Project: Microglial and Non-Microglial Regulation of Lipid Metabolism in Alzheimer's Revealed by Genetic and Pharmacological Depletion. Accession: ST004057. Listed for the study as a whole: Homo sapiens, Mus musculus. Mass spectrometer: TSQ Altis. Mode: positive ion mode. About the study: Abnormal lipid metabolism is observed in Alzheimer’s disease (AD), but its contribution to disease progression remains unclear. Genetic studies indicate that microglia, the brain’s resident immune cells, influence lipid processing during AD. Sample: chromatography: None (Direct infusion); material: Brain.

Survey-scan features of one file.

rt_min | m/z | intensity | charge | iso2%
0.03 | 500.3 | 2.3e6 | - | -
0.06 | 980.0 | 4.6e5 | - | -
0.07 | 918.8 | 5.8e5 | - | -
0.08 | 600.4 | 2.0e6 | - | -
0.08 | 941.8 | 6.9e5 | - | -
0.08 | 918.0 | 4.2e5 | - | -
0.08 | 990.2 | 4.1e5 | - | -
0.08 | 965.1 | 4.1e5 | - | -
0.10 | 803.1 | 7.0e5 | - | -
0.10 | 899.0 | 4.3e5 | - | -
0.13 | 996.4 | 8.3e5 | - | -
0.13 | 905.1 | 7.4e5 | - | -
0.13 | 895.7 | 6.6e5 | - | -
0.13 | 923.9 | 3.5e5 | - | -
0.13 | 878.0 | 6.2e5 | - | -
0.13 | 950.7 | 6.1e5 | - | -
0.13 | 882.7 | 5.8e5 | - | -
0.13 | 882.0 | 4.4e5 | - | -
0.14 | 829.2 | 8.1e5 | - | -
0.14 | 887.8 | 6.8e5 | - | -
0.14 | 966.0 | 4.5e5 | - | -
0.15 | 599.6 | 1.0e6 | - | -
0.16 | 969.0 | 6.0e5 | - | -
0.17 | 913.9 | 7.0e5 | - | -
0.17 | 937.2 | 6.4e5 | - | -
0.17 | 964.7 | 5.4e5 | - | -
0.17 | 949.1 | 4.7e5 | - | -
0.18 | 901.9 | 7.7e5 | - | -
0.18 | 846.3 | 7.2e5 | - | -
0.18 | 922.9 | 5.1e5 | - | -
0.18 | 979.0 | 4.7e5 | - | -
0.18 | 953.6 | 6.5e5 | 1 | -
0.18 | 877.1 | 5.9e5 | - | -
0.19 | 881.2 | 7.6e5 | - | -
0.19 | 971.9 | 7.1e5 | - | -
0.19 | 903.8 | 6.1e5 | - | -
0.20 | 512.3 | 1.4e6 | - | -
0.20 | 868.6 | 9.0e5 | - | -
0.20 | 865.8 | 6.7e5 | - | -
0.20 | 981.2 | 5.7e5 | - | -
0.20 | 921.0 | 5.7e5 | - | -
0.20 | 941.2 | 4.9e5 | - | -
0.20 | 992.3 | 4.5e5 | - | -
0.21 | 960.6 | 7.2e5 | - | -
0.21 | 940.7 | 6.5e5 | - | -
0.21 | 932.8 | 6.1e5 | - | -
0.21 | 944.1 | 5.7e5 | - | -
0.22 | 978.0 | 6.0e5 | - | -
0.22 | 861.7 | 4.9e5 | - | -
0.22 | 916.1 | 3.6e5 | - | -
0.23 | 949.6 | 5.7e5 | - | -
0.23 | 964.3 | 3.6e5 | - | -
0.23 | 986.2 | 3.5e5 | - | -
0.24 | 967.0 | 6.2e5 | - | -
0.25 | 811.5 | 9.8e5 | - | -
0.25 | 804.3 | 8.5e5 | - | -
0.25 | 849.7 | 7.5e5 | - | -
0.25 | 893.1 | 6.6e5 | - | -
0.25 | 935.7 | 6.6e5 | - | -
0.25 | 968.6 | 6.0e5 | - | -
0.25 | 993.2 | 5.0e5 | - | -
0.25 | 934.2 | 5.0e5 | - | -
0.26 | 908.6 | 5.9e5 | - | -
0.27 | 626.4 | 1.2e6 | - | -
0.27 | 977.6 | 6.5e5 | - | -
0.28 | 950.4 | 5.6e5 | - | -
0.28 | 979.8 | 5.3e5 | - | -
0.28 | 927.5 | 2.0e6 | - | -
0.28 | 953.8 | 6.2e5 | - | -
0.28 | 931.8 | 6.2e5 | - | -
0.29 | 890.6 | 7.1e5 | - | -
0.29 | 955.5 | 6.0e5 | - | -
0.29 | 899.0 | 4.9e5 | - | -
0.30 | 833.1 | 7.1e5 | - | -
0.30 | 863.3 | 6.3e5 | - | -
0.30 | 967.4 | 6.2e5 | - | -
0.31 | 915.5 | 8.0e5 | - | -
0.31 | 905.5 | 6.8e5 | 1 | -
0.31 | 994.0 | 5.3e5 | - | -
0.31 | 920.3 | 5.2e5 | - | -
0.32 | 636.4 | 1.5e6 | - | -
0.32 | 609.3 | 8.8e5 | - | -
0.32 | 971.8 | 6.6e5 | - | -
0.32 | 979.5 | 5.7e5 | - | -
0.33 | 880.5 | 1.1e6 | - | -
0.33 | 967.7 | 8.6e5 | - | -
0.33 | 877.2 | 7.3e5 | - | -
0.33 | 965.1 | 4.7e5 | 1 | -
0.33 | 872.7 | 1.2e6 | - | -
0.33 | 963.7 | 5.6e5 | - | -
0.33 | 923.0 | 4.8e5 | - | -
0.33 | 986.2 | 3.8e5 | - | -
0.34 | 982.4 | 8.4e5 | 1 | -
0.34 | 594.4 | 8.3e5 | - | -
0.34 | 948.7 | 5.1e5 | - | -
0.34 | 950.7 | 4.7e5 | - | -
0.34 | 945.0 | 3.5e5 | - | -
0.35 | 776.5 | 1.7e6 | - | -
0.35 | 598.4 | 1.0e6 | - | -
0.35 | 916.2 | 5.6e5 | - | -
